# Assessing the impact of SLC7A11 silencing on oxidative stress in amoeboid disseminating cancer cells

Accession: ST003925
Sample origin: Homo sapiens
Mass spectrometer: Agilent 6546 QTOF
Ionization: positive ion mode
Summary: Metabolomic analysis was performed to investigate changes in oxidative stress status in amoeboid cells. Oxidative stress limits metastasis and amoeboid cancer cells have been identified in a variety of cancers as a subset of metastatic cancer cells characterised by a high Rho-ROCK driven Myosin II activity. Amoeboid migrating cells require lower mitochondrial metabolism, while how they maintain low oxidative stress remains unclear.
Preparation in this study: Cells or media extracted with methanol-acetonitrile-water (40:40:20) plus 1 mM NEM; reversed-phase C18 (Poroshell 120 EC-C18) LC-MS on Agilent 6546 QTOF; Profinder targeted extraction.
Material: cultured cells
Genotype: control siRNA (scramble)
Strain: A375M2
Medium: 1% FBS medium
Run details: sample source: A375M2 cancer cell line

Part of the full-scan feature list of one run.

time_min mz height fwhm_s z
0.95 750.808 7.1e3 7 -
0.95 1122.723 4.7e3 56 -
0.96 1314.654 6.7e3 50 -
0.96 942.732 5.1e3 37 -
0.96 1490.614 4.4e3 23 -
0.98 1132.680 6.9e3 19 -
1.00 159.963 5.7e3 39 -
1.03 572.858 1.6e4 64 -
1.03 1138.691 7.3e3 55 -
1.03 603.788 5.2e3 56 -
1.05 419.085 8.3e3 56 -
1.05 1336.631 4.4e3 30 -
1.06 962.730 9.0e3 68 -
1.06 414.847 5.8e3 13 -
1.06 766.785 4.4e3 15 -
1.08 946.763 6.8e3 63 -
1.10 374.929 5.6e3 14 -
1.11 770.802 7.4e3 66 -
1.11 354.859 4.9e3 43 -
1.11 1138.707 4.7e3 7 -
1.11 352.947 4.6e3 13 -
1.13 1094.732 6.4e3 17 -
1.13 978.705 5.0e3 18 -
1.15 198.961 1.2e4 39 -
1.15 978.695 6.8e3 40 -
1.15 1154.658 5.2e3 33 -
1.15 619.754 5.2e3 30 -
1.18 214.927 1.6e4 6 -
1.20 394.873 9.2e3 18 -
1.20 136.061 5.6e3 13 -
1.20 1160.673 4.4e3 26 -
1.21 396.895 2.2e4 68 -
1.21 228.923 5.5e3 17 -
1.21 1122.734 4.8e3 33 -
1.23 427.826 6.0e3 79 -
1.25 902.813 5.4e3 5 -
1.25 590.817 4.8e3 24 -
1.26 398.888 4.7e3 8 -
1.26 978.709 4.4e3 9 -
1.28 786.767 1.0e4 71 -
1.28 946.772 4.3e3 26 -
1.30 198.918 7.8e3 88 -
1.31 808.747 6.5e3 59 -
1.38 594.839 8.6e3 66 -
1.38 1000.676 4.7e3 32 -
1.40 202.924 1.5e4 107 -
1.40 792.784 5.8e3 28 -
1.40 984.711 5.2e3 63 -
1.40 413.848 4.6e3 35 -
1.43 748.826 6.8e3 6 -
1.45 824.709 4.3e3 21 -
1.46 414.849 5.9e3 29 -
1.48 918.777 5.1e3 14 -
1.48 616.820 4.8e3 42 -
1.50 978.694 6.2e3 40 -
1.50 420.855 5.8e3 95 -
1.51 1116.718 5.6e3 12 -
1.51 1138.694 4.8e3 16 -
1.53 418.877 9.9e3 104 -
1.56 610.806 1.5e4 106 -
1.56 594.846 6.5e3 11 -
1.56 413.850 4.6e3 78 -
1.58 984.700 5.1e3 11 -
1.58 443.792 4.7e3 62 -
1.60 1000.680 5.0e3 30 -
1.60 402.861 4.5e3 19 -
1.61 748.804 4.5e3 9 -
1.65 632.788 9.3e3 88 -
1.68 788.746 4.6e3 63 -
1.70 642.741 4.5e3 9 -
1.71 818.708 4.6e3 32 -
1.75 802.732 8.1e3 106 -
1.76 201.101 8.5e3 60 -
1.76 120.953 5.6e3 17 -
1.76 220.944 4.7e3 18 -
1.80 824.715 5.9e3 70 -
1.80 302.900 5.2e3 15 -
1.83 830.727 4.5e3 66 -
1.85 321.872 5.9e3 68 -
1.85 282.892 5.9e3 27 -
1.86 594.844 5.8e3 9 -
1.88 440.860 7.4e3 81 -
1.88 654.769 4.8e3 40 -
1.90 236.909 6.0e3 29 -
1.91 572.862 5.9e3 12 -
1.93 214.927 2.2e4 86 -
1.93 396.885 9.0e3 17 -
1.93 394.851 8.5e3 101 -
1.93 197.923 7.4e3 45 -
1.93 216.897 4.4e3 51 -
1.96 786.774 6.3e3 19 -
2.00 200.928 1.3e4 112 -
2.01 626.771 1.2e4 79 -
2.01 818.699 4.5e3 47 -
2.06 808.752 5.7e3 15 -
2.06 956.715 4.4e3 15 -
2.10 278.906 1.0e4 75 -
2.11 444.799 7.6e3 58 -
2.13 109.943 1.3e4 69 -
2.13 648.753 6.9e3 70 -
2.13 414.851 5.7e3 13 -
2.13 818.700 4.9e3 38 -
2.16 302.891 1.1e4 71 -
2.16 122.913 4.4e3 37 -
2.18 230.889 1.3e4 59 -
2.20 654.768 4.9e3 41 -
2.20 808.737 4.7e3 12 -
2.20 846.702 4.4e3 21 -
2.21 434.844 1.9e4 88 -
2.21 196.916 1.7e4 92 -
2.21 242.916 9.7e3 67 -
2.21 212.879 9.0e3 63 -
2.23 117.931 1.5e4 66 -
2.23 158.968 9.9e3 44 -
2.25 126.936 1.0e4 51 -
2.25 236.909 6.0e3 7 -
2.25 808.751 4.6e3 31 -
2.26 218.910 7.7e3 104 -
2.26 185.892 5.9e3 35 -
2.28 118.927 1.0e4 124 -
2.28 252.868 4.9e3 7 -
2.28 224.906 4.3e3 49 -
2.35 410.817 1.0e4 92 -
2.38 340.846 4.5e3 18 -
2.40 314.878 5.8e3 83 -
2.40 228.923 5.4e3 79 -
2.43 456.826 1.0e4 66 -
2.43 612.785 4.5e3 20 -
2.45 218.889 1.0e4 81 -
2.45 304.886 6.0e3 62 -
2.45 670.735 4.5e3 57 -
2.46 406.853 8.8e3 71 -
2.46 824.715 5.8e3 22 -
2.46 642.733 5.5e3 10 -
2.48 200.900 6.3e3 91 -
2.48 226.897 5.1e3 17 -
2.53 215.921 5.6e3 88 -
2.55 252.865 7.5e3 54 -
2.56 352.338 1.4e4 78 -
2.56 959.961 9.0e3 37 1
2.56 414.851 4.9e3 13 -
2.56 380.867 4.6e3 37 -
2.58 326.868 5.2e3 36 -
2.58 510.826 4.6e3 66 -
2.60 246.934 1.7e4 145 -
2.60 320.851 5.2e3 41 -
2.61 258.881 8.8e3 58 -
2.61 271.916 5.5e3 42 -
2.61 321.873 4.5e3 16 -
2.61 296.916 4.4e3 73 -
2.63 298.869 1.7e4 64 -
2.63 450.810 1.2e4 61 -
2.63 224.886 8.2e3 53 -
2.63 802.736 4.7e3 11 -
2.65 233.890 7.4e3 53 -
2.65 264.898 4.5e3 46 -
2.66 642.738 6.8e3 65 -
2.66 174.877 5.8e3 16 -
2.66 626.781 5.1e3 8 -
2.68 216.921 5.2e3 91 -
2.68 218.186 4.9e3 7 -
2.68 413.853 4.9e3 12 -
2.68 353.340 4.3e3 22 -
2.70 394.841 5.3e3 7 -
2.70 332.857 4.4e3 35 -
2.71 282.892 1.4e4 8 -
2.71 118.947 9.9e3 46 -
2.71 418.867 7.5e3 36 -
2.71 206.929 5.3e3 42 -
2.71 610.786 4.9e3 8 1
2.73 375.904 7.1e3 14 -
2.73 316.879 6.0e3 5 -
2.73 574.828 5.3e3 24 -
2.75 146.173 8.8e3 18 -
2.75 572.836 8.2e3 10 -
2.75 418.855 7.8e3 12 1
2.75 217.913 7.5e3 6 -
2.75 258.918 6.0e3 14 -
2.76 101.953 1.1e4 12 -
2.76 594.805 7.3e3 12 1
2.76 344.097 6.8e3 10 -
2.76 190.932 5.7e3 7 -
2.78 396.886 1.2e4 39 -
2.78 180.938 1.0e4 12 -
2.78 297.907 7.7e3 11 -
2.78 124.962 5.1e3 10 -
2.78 594.816 5.0e3 12 1
2.78 102.961 4.4e3 13 -
2.80 266.926 1.7e4 13 -
2.80 189.935 1.6e4 11 -
2.80 120.953 1.4e4 13 -
2.80 221.956 1.1e4 12 -
2.81 464.847 1.0e4 11 -
2.81 104.940 7.2e3 11 -
2.81 103.943 6.2e3 12 -
2.83 244.945 1.2e4 12 -
2.83 378.864 7.2e3 15 1
2.83 298.904 5.7e3 11 2
2.83 596.802 5.5e3 13 -
2.83 300.875 5.2e3 11 -
